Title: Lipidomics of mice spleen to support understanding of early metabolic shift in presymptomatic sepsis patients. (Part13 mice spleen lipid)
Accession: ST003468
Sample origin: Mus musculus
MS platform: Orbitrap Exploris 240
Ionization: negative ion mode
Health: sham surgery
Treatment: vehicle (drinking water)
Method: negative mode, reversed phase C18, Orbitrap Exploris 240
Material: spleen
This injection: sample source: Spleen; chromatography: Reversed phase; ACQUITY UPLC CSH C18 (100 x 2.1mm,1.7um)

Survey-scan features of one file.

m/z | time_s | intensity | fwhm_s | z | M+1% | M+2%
327.015 | 40 | 1.4e5 | 5 | - | - | -
349.916 | 40 | 1.2e5 | 5 | - | - | -
610.015 | 40 | 1.2e5 | 3 | 1 | 60 | -
219.845 | 42 | 3.8e5 | 5 | - | - | -
439.922 | 42 | 2.4e5 | 3 | - | - | -
205.840 | 42 | 2.0e5 | 5 | - | - | -
207.837 | 42 | 1.9e5 | 7 | - | - | -
426.952 | 42 | 1.4e5 | 3 | - | - | -
407.941 | 42 | 1.3e5 | 4 | - | - | -
321.059 | 42 | 1.1e5 | 3 | - | - | -
461.019 | 43 | 1.4e5 | 9 | 1 | 31 | -
234.761 | 43 | 1.1e5 | 41 | - | - | -
608.036 | 44 | 7.0e5 | 5 | - | - | -
323.970 | 44 | 6.1e5 | 4 | - | - | -
325.967 | 44 | 2.9e5 | 4 | - | - | -
304.958 | 44 | 2.0e5 | 5 | - | - | -
261.070 | 44 | 1.6e5 | 4 | - | - | -
210.884 | 44 | 1.4e5 | 4 | - | - | -
700.805 | 44 | 1.2e5 | 10 | - | - | -
374.245 | 44 | 8.4e5 | 3 | 1 | 14 | -
298.047 | 44 | 8.3e5 | 3 | - | - | -
299.044 | 44 | 4.6e5 | 3 | - | - | -
315.058 | 44 | 4.6e5 | 4 | - | - | -
488.238 | 44 | 3.7e5 | 3 | - | - | -
421.226 | 44 | 3.4e5 | 3 | - | - | -
529.166 | 44 | 2.9e5 | 3 | - | - | -
267.002 | 44 | 2.5e5 | 5 | - | - | -
351.034 | 44 | 2.4e5 | 4 | - | - | -
373.045 | 44 | 1.7e5 | 4 | - | - | -
209.155 | 44 | 1.7e5 | 2 | - | - | -
353.013 | 44 | 1.6e5 | 4 | - | - | -
508.876 | 44 | 1.6e5 | 10 | - | - | -
269.131 | 44 | 1.4e5 | 3 | - | - | -
321.904 | 44 | 1.4e5 | 15 | - | - | -
277.184 | 44 | 1.3e5 | 10 | - | - | -
429.050 | 44 | 1.3e5 | 4 | - | - | -
269.000 | 44 | 1.2e5 | 5 | - | - | -
405.011 | 45 | 7.8e5 | 5 | 1 | 27 | 16
538.061 | 45 | 6.3e5 | 4 | 1 | 40 | 73
574.038 | 45 | 6.3e5 | 4 | 1 | 35 | 102
297.107 | 45 | 6.1e5 | 3 | - | - | -
487.112 | 45 | 4.2e5 | 3 | - | - | -
384.950 | 45 | 4.1e5 | 3 | - | - | -
339.074 | 45 | 4.0e5 | 2 | - | - | -
226.007 | 45 | 3.7e5 | 4 | - | - | -
381.950 | 45 | 3.2e5 | 3 | - | - | -
382.949 | 45 | 2.9e5 | 4 | - | - | -
502.859 | 45 | 2.6e5 | 22 | - | - | -
578.035 | 45 | 2.3e5 | 3 | - | - | -
677.222 | 45 | 2.2e5 | 3 | - | - | -
203.074 | 45 | 2.1e5 | 6 | - | - | -
386.951 | 45 | 2.1e5 | 3 | - | - | -
397.944 | 45 | 2.0e5 | 5 | - | - | -
201.071 | 45 | 1.7e5 | 4 | - | - | -
399.945 | 45 | 1.7e5 | 3 | - | - | -
353.031 | 45 | 1.5e5 | 4 | - | - | -
398.943 | 45 | 1.5e5 | 6 | - | - | -
548.090 | 45 | 1.4e5 | 5 | - | - | -
418.894 | 45 | 1.3e5 | 8 | - | - | -
456.991 | 45 | 1.3e5 | 7 | - | - | -
513.940 | 45 | 1.3e5 | 7 | - | - | -
378.858 | 45 | 1.2e5 | 8 | - | - | -
508.814 | 45 | 1.1e5 | 6 | - | - | -
321.982 | 46 | 8.3e5 | 5 | 1 | 31 | 10
203.087 | 46 | 6.9e5 | 7 | - | - | -
240.059 | 46 | 6.2e5 | 5 | - | - | -
381.987 | 46 | 5.9e5 | 5 | 1 | 22 | -
241.056 | 46 | 5.0e5 | 5 | - | - | -
338.984 | 46 | 4.1e5 | 4 | - | - | -
227.005 | 46 | 3.9e5 | 3 | - | - | -
400.945 | 46 | 3.1e5 | 4 | - | - | -
609.036 | 46 | 3.1e5 | 5 | 1 | 64 | -
378.950 | 46 | 2.9e5 | 4 | - | - | -
434.872 | 46 | 2.8e5 | 61 | - | - | -
398.037 | 46 | 2.4e5 | 6 | - | - | -
670.252 | 46 | 1.9e5 | 3 | - | - | -
427.989 | 46 | 1.8e5 | 7 | - | - | -
394.946 | 46 | 1.2e5 | 6 | - | - | -
356.923 | 46 | 9.8e4 | 7 | - | - | -
327.034 | 46 | 7.4e5 | 5 | 1 | 16 | 59
530.042 | 46 | 7.3e5 | 5 | 1 | 51 | -
265.148 | 46 | 6.6e5 | 3 | - | - | -
449.951 | 46 | 3.8e5 | 3 | - | - | -
371.040 | 46 | 3.8e5 | 6 | 1 | 30 | -
339.056 | 46 | 3.5e5 | 5 | - | - | -
459.980 | 46 | 2.9e5 | 3 | - | - | -
451.949 | 46 | 1.8e5 | 7 | - | - | -
339.992 | 46 | 1.4e5 | 6 | - | - | -
638.834 | 46 | 1.4e5 | 10 | - | - | -
329.964 | 46 | 1.3e5 | 3 | - | - | -
359.022 | 46 | 1.2e5 | 5 | - | - | -
387.959 | 46 | 1.2e5 | 5 | - | - | -
322.887 | 46 | 1.1e5 | 8 | - | - | -
586.820 | 46 | 1.1e5 | 19 | - | - | -
396.959 | 47 | 7.0e5 | 4 | 1 | 22 | -
371.958 | 47 | 6.7e5 | 7 | 1 | 18 | -
399.035 | 47 | 6.6e5 | 6 | 1 | 21 | -
377.946 | 47 | 4.5e5 | 6 | - | - | -
297.153 | 47 | 4.1e5 | 7 | - | - | -
328.955 | 47 | 4.1e5 | 6 | - | - | -
